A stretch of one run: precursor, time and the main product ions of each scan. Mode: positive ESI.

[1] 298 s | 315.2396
119.0790=461
132.0682=1233
133.0666=471
145.0795=1271
145.1063=537
146.0829=518
158.0793=480
163.1046=461
170.0878=555
180.1147=442
181.0824=480
186.1830=489
215.1511=857
219.0671=489
229.1881=499
243.1560=565
271.2158=1036
271.2402=565
285.1963=1167
299.2191=621
299.2503=979
315.2437=9999

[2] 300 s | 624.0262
289.9482=160
331.9548=190
333.9583=109
393.9695=229
395.9684=119
413.9806=116
415.9738=147
455.9866=259
457.9815=103
475.9946=337
477.9898=485
540.0038=1136
541.0095=235
558.0173=296
622.0291=9999
624.0314=233

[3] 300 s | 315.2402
61.0282=1421
119.0877=1365
125.0618=1225
132.0635=2116
135.1137=1282
137.0647=1532
137.1368=1225
145.0681=1337
159.1148=1393
161.0967=1282
200.9287=1421
207.1205=1421
214.2145=1393
229.1672=1308
236.1369=1476
257.2033=1254
266.0646=1393
285.1940=1254
286.1945=1476
297.2251=1337
313.1935=1560
315.2432=9999

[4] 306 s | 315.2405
90.9738=4443
117.0673=4667
126.9631=6666
128.8612=5553
132.0708=9999
143.8539=6110
145.0776=8443
146.0829=5000
159.0562=4443
165.1298=5332
177.1011=5780
187.1339=6553
195.1057=4667
211.0856=5332
214.9048=7444
233.1366=4889
235.2119=5553
271.2178=5888
297.1942=4556
298.2338=4778
310.8997=4667
313.2462=5000

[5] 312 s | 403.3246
146.0781=1244
156.1852=1122
171.0944=1219
186.9925=1048
205.0935=1048
211.1781=1048
214.1097=1317
259.0982=1439
272.0746=1317
275.1118=1048
275.2174=1195
322.9958=1244
325.2511=1097
341.2986=5219
342.3150=2365
353.2155=1122
355.2859=1195
369.2465=1586
379.1552=1293
385.2852=2512
401.2821=3803
403.3275=9999

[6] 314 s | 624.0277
289.9454=134
331.9563=128
351.9594=144
393.9726=352
395.9645=106
413.9797=166
415.9736=144
455.9897=232
457.9915=107
475.9927=225
477.9874=596
540.0042=1052
541.0081=149
558.0143=313
622.0295=9999
624.0336=189

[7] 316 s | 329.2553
70.0700=4287
111.0785=4119
119.0646=4371
121.0969=4875
131.0830=7143
132.0702=9999
145.0774=8823
159.0914=5295
173.1042=4707
173.1330=4707
185.1101=5463
198.9885=4287
201.0922=4371
229.1822=4875
254.3002=4623
271.2184=8071
297.2182=4539
298.0278=4539
299.2196=7059
300.2075=4203
313.2672=9663
324.0795=4707

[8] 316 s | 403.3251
104.9940=1269
132.0661=1269
137.0998=1362
175.0720=1300
184.0997=1485
184.8884=1300
221.1322=1765
239.0826=1981
243.1439=1578
287.1675=1332
289.2185=1548
337.2006=1300
344.9422=1362
353.2604=1733
355.2791=1517
366.3064=1485
369.2580=3684
383.2742=2600
385.2781=2043
401.2340=1300
401.2773=3559
403.3243=9999

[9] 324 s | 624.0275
289.9410=111
331.9533=113
351.9586=122
393.9725=206
413.9781=101
415.9753=136
455.9884=252
475.9950=188
477.9888=609
540.0057=1326
541.0062=196
558.0187=341
559.0314=111
622.0284=9999
624.0305=343

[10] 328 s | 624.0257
269.9342=183
289.9478=143
290.9264=111
291.9429=125
331.9558=168
351.9628=144
353.9543=119
393.9718=251
395.9668=127
413.9776=242
415.9735=243
416.9644=104
455.9865=242
457.9914=114
475.9943=207
477.9897=479
478.9854=124
540.0060=1333
541.0069=174
558.0175=498
622.0289=9999
624.0344=224

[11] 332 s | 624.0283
125.9913=107
269.9371=221
289.9463=139
290.9279=146
329.9578=111
331.9546=236
333.9537=145
351.9632=186
391.9727=130
393.9719=363
413.9745=149
415.9690=268
416.9681=130
455.9843=480
475.9932=398
477.9883=813
478.9845=228
540.0069=1323
541.0104=260
558.0158=593
622.0287=9999
624.0310=293

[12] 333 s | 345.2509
125.0991=1219
131.0575=1341
132.0661=2463
149.0956=1634
170.1269=1244
173.1060=1244
180.9753=1293
185.1076=1537
217.7654=1268
240.8910=1317
243.1896=1244
259.0825=1219
262.9892=1195
271.2209=1317
283.2287=1537
285.2324=5439
310.1992=1244
313.2296=8632
314.2301=3171
327.2794=1805
343.2739=9926
345.2537=9999

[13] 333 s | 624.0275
289.9422=108
331.9553=151
351.9633=152
373.9644=111
393.9694=258
413.9779=210
415.9756=111
455.9868=269
457.9894=115
475.9902=251
477.9877=309
478.9872=122
540.0050=1108
541.0039=151
558.0159=399
559.0248=133
622.0297=9999
624.0313=279

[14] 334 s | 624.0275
245.9359=137
269.9398=115
290.9286=104
291.9380=113
329.9634=101
331.9552=150
351.9594=139
393.9686=349
395.9648=101
413.9725=282
415.9750=170
455.9872=244
457.9850=184
475.9958=267
477.9897=672
540.0047=1163
541.0081=224
558.0173=502
622.0280=9999
624.0320=310

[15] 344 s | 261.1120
54.9839=1241
105.0649=1148
119.0893=1241
123.0836=1130
123.1210=1462
130.0425=1037
133.0691=1222
133.1017=2110
137.1363=1074
143.0589=4611
144.0671=1815
147.1198=3166
151.1118=5537
157.1012=1260
158.1049=1055
165.1277=9369
175.1137=1296
193.1229=8720
194.1239=3203
225.1525=3833
236.9967=1055
261.1150=9999

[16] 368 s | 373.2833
46.9565=1727
91.0574=1504
126.0625=1782
147.1667=1421
159.0916=1755
180.0590=1421
191.1221=3230
209.1270=2759
218.1322=2256
245.8857=1782
249.1580=1532
271.0408=1671
275.1747=3037
292.2020=9999
293.1972=5097
302.1894=7992
341.2578=8158
342.2682=2759
358.2477=2785
358.3093=1782
371.3037=3816
373.2837=8774

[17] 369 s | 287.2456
95.0821=516
97.0702=578
109.0653=660
132.0679=1651
133.0716=526
133.1012=464
145.0762=660
147.0919=568
151.1446=495
154.1592=619
157.1038=681
159.0966=475
161.1170=506
167.1392=495
175.1594=506
203.1498=1290
204.9913=464
210.1221=495
212.1360=557
214.8847=485
243.1897=506
287.2495=9999

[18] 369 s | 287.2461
78.8930=548
97.0643=431
131.0581=381
132.0657=1409
133.0749=421
135.1185=421
143.0847=558
145.0754=1888
152.0824=558
154.0900=489
159.0940=920
171.0816=440
172.0986=411
173.1410=392
188.1201=470
201.1375=381
210.1048=577
213.1305=626
222.1587=518
248.1264=392
253.1697=528
287.2495=9999

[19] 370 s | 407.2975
126.0574=2024
150.1366=1554
159.1266=1730
167.1135=1495
173.1619=1700
175.1461=1730
204.0926=1466
205.1877=1700
219.1405=1437
222.1152=1612
292.2002=2551
293.1891=3576
293.2585=2082
294.2108=1437
298.2204=1730
302.1812=2522
320.2288=1907
322.8675=1466
348.3371=3488
376.2612=9999
376.3260=2844
377.2681=3664

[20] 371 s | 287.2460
132.0661=1214
133.0782=1330
134.0595=682
134.0954=732
139.0719=865
145.0741=699
147.1015=799
149.1320=682
159.0915=815
175.1090=732
175.1537=799
184.8912=815
187.1423=765
193.1748=848
201.1403=765
202.1682=682
203.1505=749
207.1349=981
210.0298=699
224.9634=699
276.9759=665
287.2500=9999

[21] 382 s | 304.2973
53.0646=1352
91.0519=4750
92.0554=1485
97.0624=1385
110.9738=2047
123.1010=1848
127.0705=1418
133.0989=1683
149.1004=1352
169.1168=1815
175.1458=1485
179.1076=1418
183.0948=1485
185.1103=1848
188.1253=1319
212.2377=9999
213.2415=1881
220.1754=1418
253.1760=1881
271.1063=1352
277.2370=1848
298.2581=1485

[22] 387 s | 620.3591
125.9904=1407
212.9206=898
248.9793=882
269.9440=947
274.9319=801
289.9442=1213
291.9461=954
309.9580=857
331.9528=1893
351.9613=1699
373.9596=809
393.9724=1853
395.9659=906
413.9754=2160
415.9709=1529
455.9904=2517
457.9840=882
475.9952=4199
477.9888=4482
540.0044=9999
541.0035=1173
558.0189=2993

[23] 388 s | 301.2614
91.0529=1221
105.0725=435
119.0683=416
132.0676=804
134.0833=748
139.1164=549
145.0811=975
145.0965=454
147.1183=615
156.0810=416
186.1099=435
189.1634=586
210.9963=454
212.2401=1059
213.2553=482
214.1593=416
217.9415=568
226.1818=416
249.1880=861
265.1897=492
266.2269=435
301.2643=9999

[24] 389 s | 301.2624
91.0516=600
93.0741=467
96.9605=488
131.0862=660
132.0694=1830
133.0720=1067
134.0779=467
136.0862=610
137.0973=498
145.1065=508
146.0878=508
156.1232=539
167.1025=569
183.1701=600
200.9978=518
212.2374=630
228.1509=498
229.1801=539
236.8404=813
247.8194=498
297.1053=569
301.2654=9999

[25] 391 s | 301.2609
91.0605=777
103.9047=812
119.0705=1070
125.0547=864
132.0687=1640
133.1013=795
139.0414=864
145.0756=1848
149.1004=950
159.0865=846
162.9395=1053
175.1537=795
199.0086=984
203.1732=812
205.1535=933
209.9952=812
212.2315=1640
213.1173=829
218.1676=777
225.1812=1520
235.1634=881
301.2644=9999

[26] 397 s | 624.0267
168.0073=130
269.9435=318
270.9845=151
290.9289=118
311.9466=138
331.9526=260
333.9470=129
351.9663=270
391.9752=160
393.9694=453
395.9704=123
413.9799=357
415.9731=171
455.9928=418
475.9922=210
476.9922=139
477.9852=715
540.0032=1385
541.0093=148
558.0159=573
602.0161=118
622.0283=9999

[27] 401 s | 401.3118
89.0026=1351
130.0243=1494
133.9974=1551
139.1212=1610
145.0802=2443
158.0858=1580
212.8918=1379
222.2101=1523
231.1705=1379
263.2472=1523
273.1828=2040
293.2347=1811
310.3078=1379
315.1535=1465
316.1431=1379
335.2903=1523
341.2978=3591
342.2998=1379
366.2650=1696
368.2976=1465
369.2938=9999
370.2950=4827

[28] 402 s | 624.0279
245.9384=139
291.9360=198
292.9222=119
309.9589=117
331.9581=206
333.9443=118
351.9640=278
373.9655=155
393.9727=438
395.9727=136
413.9743=302
415.9707=362
455.9812=226
457.9846=246
475.9941=369
477.9894=349
540.0047=1238
541.0081=235
558.0161=554
559.0266=144
622.0295=9999
624.0301=134

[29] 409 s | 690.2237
66.9673=961
129.9994=1980
133.0860=1588
177.1120=1549
221.1414=1078
287.1646=882
305.1489=1255
323.1522=1490
372.8477=882
384.9821=941
391.0389=9999
392.0389=902
425.2248=922
435.0618=2763
442.8011=902
479.0946=2646
485.0725=961
567.1451=1196
573.0385=902
629.1680=1000
673.1888=2137
674.2021=1588

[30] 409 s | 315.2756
103.0532=824
111.0409=715
121.1015=855
123.1209=715
132.0671=1166
133.0714=886
145.0753=1509
146.0806=809
149.0690=700
159.0939=700
175.1538=684
177.1306=762
181.1487=684
183.1757=793
198.1062=715
200.1349=700
203.0826=731
218.1208=746
232.9245=778
271.2169=684
272.2241=917
315.2802=9999

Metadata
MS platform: impact
Preparation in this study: Sea surface water extracted on C18 or carbon solid phase; aerosol collected as sea spray; injections of 5-20 uL; reversed-phase LC on Bruker maXis Impact QTOF.
This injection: extract: carbon solid-phase filter; method: injection 20 uL; material: sea surface water
Data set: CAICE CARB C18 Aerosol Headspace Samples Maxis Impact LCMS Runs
